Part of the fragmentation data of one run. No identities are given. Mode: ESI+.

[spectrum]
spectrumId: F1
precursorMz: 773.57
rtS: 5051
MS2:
771.4876 → 26
737.5021 → 29
679.4599 → 26
621.4176 → 26
563.3752 → 29
505.3342 → 27
447.2915 → 28
389.2508 → 16
233.1744 → 49
175.1328 → 100

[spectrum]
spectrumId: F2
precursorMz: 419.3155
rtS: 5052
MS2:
150.0266 → 9
149.0233 → 100
129.0184 → 3
121.0651 → 6
89.0603 → 5
85.1018 → 31
72.0896 → 3
71.0863 → 62
59.0501 → 2
57.0707 → 30

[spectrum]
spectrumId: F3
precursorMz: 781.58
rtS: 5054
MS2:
738.5043 → 19
737.5023 → 59
679.4604 → 58
621.4179 → 53
563.3768 → 51
505.3341 → 57
447.2925 → 57
389.2505 → 35
233.1745 → 52
175.1329 → 100

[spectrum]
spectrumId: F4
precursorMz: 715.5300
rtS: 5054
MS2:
679.4597 → 22
621.4179 → 25
563.3765 → 26
505.3343 → 22
447.2923 → 26
389.2499 → 19
233.1743 → 38
227.2003 → 100
175.1329 → 80
157.1223 → 36

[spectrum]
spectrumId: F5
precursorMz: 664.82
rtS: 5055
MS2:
621.4172 → 43
563.3774 → 38
505.3330 → 40
495.2629 → 23
447.2923 → 43
438.2882 → 17
389.2495 → 32
233.1743 → 49
175.1329 → 100
157.1222 → 48

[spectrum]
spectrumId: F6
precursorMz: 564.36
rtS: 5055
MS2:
481.8166 → 55
443.8380 → 26
425.8271 → 100
423.8327 → 14
407.8165 → 61
405.8227 → 9
389.8055 → 9
172.0943 → 41
133.0860 → 31
117.0913 → 12

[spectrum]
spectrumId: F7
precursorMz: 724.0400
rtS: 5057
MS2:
680.4669 → 28
679.4587 → 84
621.4179 → 77
563.3762 → 86
505.3345 → 87
447.2925 → 89
389.2502 → 72
233.1745 → 47
175.1328 → 100
157.1222 → 44

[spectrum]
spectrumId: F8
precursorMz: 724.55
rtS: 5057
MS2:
680.4628 → 27
679.4599 → 74
621.4182 → 78
563.3765 → 87
505.3341 → 100
447.2922 → 99
389.2506 → 77
233.1744 → 37
175.1328 → 81
157.1223 → 33

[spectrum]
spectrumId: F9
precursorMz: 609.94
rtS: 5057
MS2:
563.3759 → 47
505.3331 → 69
447.2927 → 100
389.2502 → 83
355.0696 → 46
331.2086 → 35
285.0094 → 41
175.1327 → 78
157.1223 → 36
133.0860 → 60

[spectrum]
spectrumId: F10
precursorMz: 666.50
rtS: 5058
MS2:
621.4180 → 69
563.3763 → 70
505.3339 → 82
447.2921 → 100
389.2501 → 79
331.2082 → 29
313.1980 → 22
233.1743 → 32
175.1328 → 72
157.1223 → 34

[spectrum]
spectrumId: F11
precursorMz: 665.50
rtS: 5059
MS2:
663.4542 → 20
621.4166 → 48
563.3759 → 52
505.3337 → 63
447.2921 → 62
389.2503 → 48
359.0271 → 22
233.1743 → 47
175.1328 → 100
157.1223 → 53

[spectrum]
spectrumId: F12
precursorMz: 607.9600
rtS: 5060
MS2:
563.3732 → 37
505.3336 → 44
447.2921 → 52
389.2519 → 41
355.0690 → 23
285.0105 → 21
233.1746 → 41
175.1328 → 100
157.1223 → 43
133.0860 → 99

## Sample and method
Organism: Theonella swinhoei
MS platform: Q Exactive
Preparation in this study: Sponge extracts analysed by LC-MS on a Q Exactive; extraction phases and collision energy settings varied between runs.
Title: Theonella swinhoei (white chemotype)
Repository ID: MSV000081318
